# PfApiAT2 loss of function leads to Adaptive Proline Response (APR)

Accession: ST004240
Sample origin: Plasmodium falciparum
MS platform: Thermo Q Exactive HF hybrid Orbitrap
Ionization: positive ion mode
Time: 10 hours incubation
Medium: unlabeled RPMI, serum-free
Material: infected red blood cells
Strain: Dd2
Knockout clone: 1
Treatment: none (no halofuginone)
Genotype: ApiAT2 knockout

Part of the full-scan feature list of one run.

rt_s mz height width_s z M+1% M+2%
321 154.990 4.7e5 1 - - -
321 223.988 4.5e5 23 - - -
321 308.857 4.2e5 2 - - -
321 133.930 4.2e5 1 - - -
321 186.981 4.1e5 2 - - -
321 140.996 3.7e5 1 - - -
321 318.886 3.2e5 2 - - -
321 161.969 3.2e5 1 - - -
321 617.383 9.2e5 6 2 84 -
321 491.374 5.3e5 5 2 58 -
321 535.301 4.8e5 4 1 30 -
322 98.512 1.9e6 1 - - -
322 113.964 1.0e6 1 - - -
322 180.990 4.1e5 3 - - -
322 495.308 2.8e6 3 1 27 5
322 513.319 2.3e6 3 1 26 6
322 341.304 1.6e6 3 1 21 4
322 477.297 1.4e6 4 1 30 5
323 684.162 3.7e5 18 1 42 -
323 493.292 1.7e6 3 1 26 -
323 511.303 1.3e6 3 1 28 -
323 339.289 9.2e5 4 1 19 -
323 475.282 8.9e5 3 1 28 -
323 533.285 3.8e5 3 1 29 -
323 550.629 3.6e5 4 1 45 -
324 224.012 3.0e5 6 - - -
324 695.214 4.4e5 2 1 46 -
324 669.179 1.5e6 1 1 42 40
324 711.200 1.3e6 2 1 44 37
324 118.065 8.5e5 4 - - -
324 652.151 6.4e5 2 - - -
324 101.071 4.7e5 21 - - -
325 284.331 3.2e6 1 1 20 -
325 130.159 2.0e6 1 - - -
325 284.098 9.0e5 5 1 10 -
325 150.055 7.6e5 4 - - -
325 168.065 7.4e5 9 1 10 -
325 288.289 6.8e5 1 - - -
325 202.216 6.1e5 1 - - -
325 507.269 3.3e5 3 - - -
325 467.276 1.9e6 3 1 28 3
325 543.340 1.8e6 10 2 63 -
325 485.287 1.4e6 3 1 26 5
325 449.266 1.1e6 3 1 29 5
325 527.403 9.5e5 5 1 22 -
326 102.128 1.4e6 5 - - -
326 313.273 1.3e6 3 1 20 -
326 776.557 3.1e6 4 1 52 -
326 774.541 1.4e6 4 1 53 -
326 721.229 5.6e5 4 - - -
326 527.904 5.9e5 5 1 9 -
327 469.295 9.1e5 5 1 18 -
327 118.065 7.5e5 5 - - -
327 214.081 4.2e5 45 - - -
327 141.958 1.0e6 4 - - -
327 469.797 6.0e5 5 - - -
328 748.525 2.3e6 3 1 50 -
328 780.587 2.1e6 3 1 50 14
328 83.616 4.7e5 2 - - -
328 738.542 3.7e5 3 1 46 -
328 788.520 4.3e5 5 1 50 -
329 85.393 3.3e5 2 - - -
330 790.536 2.0e6 4 1 44 -
330 639.396 4.5e5 4 2 72 -
330 722.511 4.0e5 4 1 52 -
330 85.394 4.7e5 3 - - -
330 85.169 5.2e5 2 - - -
331 74.096 3.2e6 2 - - -
331 85.170 6.1e5 3 - - -
331 211.105 3.6e5 8 - - -
331 770.562 1.9e6 5 - - -
331 754.535 7.2e5 3 1 49 -
331 752.519 6.9e5 4 1 43 -
331 762.504 5.4e5 4 1 43 -
331 780.551 5.2e5 3 1 49 -
331 82.279 4.5e5 2 - - -
331 728.556 2.9e5 4 1 53 -
332 118.065 7.5e5 5 - - -
332 153.053 4.5e5 7 - - -
333 137.045 2.0e6 1 - - -
333 174.038 1.3e6 7 1 6 -
333 82.279 6.1e5 4 - - -
333 204.086 3.0e5 15 - - -
333 771.569 6.7e5 4 1 37 -
333 726.537 6.5e5 7 1 38 -
333 82.055 3.8e5 3 - - -
333 702.542 3.7e5 3 1 34 -
334 82.727 8.8e5 3 - - -
334 82.503 6.8e5 2 - - -
334 565.854 5.6e5 4 2 41 -
334 82.838 3.7e5 3 - - -
334 603.534 4.5e5 3 1 46 -
334 601.518 2.9e5 4 1 49 -
334 82.614 2.9e5 3 - - -
335 565.352 7.7e5 4 - - -
335 79.835 4.3e5 5 - - -
335 74.096 2.8e6 1 - - -
335 730.537 1.2e6 4 1 42 -
335 732.552 1.2e6 4 1 44 -
335 360.362 7.4e5 5 1 28 -
335 549.416 5.6e5 4 2 65 -
335 137.045 4.3e5 1 - - -
335 242.284 3.0e5 4 1 22 -
336 79.612 8.1e5 2 - - -
336 79.611 3.1e5 2 - - -
336 79.836 9.7e5 3 - - -
336 728.521 7.6e5 4 1 40 -
336 577.519 7.0e5 3 1 45 10
336 79.948 3.9e5 3 - - -
337 79.388 4.8e5 2 - - -
337 575.503 4.7e5 4 1 50 -
337 137.045 3.8e5 1 - - -
337 136.061 8.9e5 3 - - -
337 79.612 8.3e5 2 - - -
337 79.724 3.4e5 3 - - -
337 573.487 3.1e5 3 1 42 -
337 736.489 3.1e5 8 1 42 -
337 704.521 1.9e6 3 1 41 13
338 712.489 5.5e5 6 1 46 -
338 118.065 7.4e5 3 - - -
338 172.956 5.9e5 1 - - -
338 131.930 3.7e5 1 - - -
338 491.308 8.4e5 6 2 59 -
338 702.505 7.6e5 3 1 44 -
338 549.488 3.2e5 2 1 32 -
339 688.490 2.3e6 3 1 39 -
339 700.490 7.1e5 3 1 41 -
339 535.400 5.4e5 4 2 66 -
339 661.410 5.2e5 4 2 76 -
339 344.227 4.0e5 8 1 19 -
339 214.081 3.2e5 6 - - -
339 76.722 3.2e5 3 - - -
339 686.474 1.8e6 3 1 37 -
339 581.308 4.6e5 3 1 31 -
339 599.319 4.5e5 3 1 38 -
339 676.489 4.3e5 3 - - -
339 732.515 3.6e5 3 1 40 -
339 760.582 5.9e5 2 - - -
340 98.512 1.5e6 1 - - -
340 172.956 1.1e6 1 - - -
340 131.930 7.9e5 1 - - -
340 113.964 6.5e5 2 - - -
340 110.020 5.6e5 1 - - -
340 174.953 3.1e5 1 - - -
340 662.475 8.9e5 3 1 35 21
340 614.180 1.6e6 10 - - -
341 721.229 5.5e5 7 1 51 16
341 754.535 3.4e5 5 1 46 -
341 141.958 2.3e6 1 - - -
341 330.300 3.3e5 4 - - -
341 202.216 3.2e6 4 1 14 -
341 337.273 9.1e5 3 1 24 -
342 328.320 3.4e5 7 1 20 -
342 186.212 9.4e5 4 - - -
342 697.209 1.6e6 2 1 42 37
342 786.526 8.4e5 5 1 56 -
342 362.341 4.3e5 3 - - -
342 186.209 4.0e5 5 - - -
342 758.566 3.2e5 3 - - -
343 407.412 1.9e6 3 1 25 -
343 788.542 1.4e6 4 1 51 -
343 784.510 6.3e5 5 1 49 -
343 711.200 4.8e5 5 1 51 41
343 651.144 3.6e5 3 1 34 -
343 674.133 3.4e5 5 1 36 30
343 571.428 1.5e6 4 2 61 -
343 256.299 3.3e5 6 - - -
343 587.366 1.6e6 4 2 60 -
343 314.305 4.0e5 7 1 24 -
343 86.096 3.5e5 3 - - -
343 621.415 3.5e5 3 - - -
343 152.056 3.0e5 2 - - -
344 187.218 7.2e5 2 - - -
344 572.431 3.3e5 4 2 37 -
344 732.552 2.0e6 3 1 46 12
344 583.324 7.7e5 3 - - -
344 83.576 5.9e5 5 - - -
344 409.409 5.6e5 3 1 25 -
344 626.367 3.4e5 8 1 51 -
344 301.292 1.8e6 8 - - -
344 762.525 3.4e5 6 - - -
345 187.218 7.4e5 2 1 23 -
345 730.537 6.8e5 3 1 63 -
345 581.308 3.6e5 4 1 44 -
345 348.289 9.9e5 7 - - -
346 368.424 1.9e6 6 1 31 4
346 159.969 2.2e6 1 - - -
346 172.956 1.2e6 1 - - -
346 98.512 8.4e5 1 - - -
346 113.964 8.0e5 1 - - -
346 131.930 6.3e5 1 - - -
346 180.990 3.8e5 1 - - -
346 183.989 3.2e5 2 - - -
346 143.959 2.9e5 1 - - -
347 98.984 5.6e5 5 - - -
347 684.162 5.3e5 26 - - -
347 155.047 3.3e5 3 - - -
347 270.315 1.6e6 5 1 22 -
347 513.322 1.4e6 4 2 63 -
347 615.182 8.4e5 11 - - -
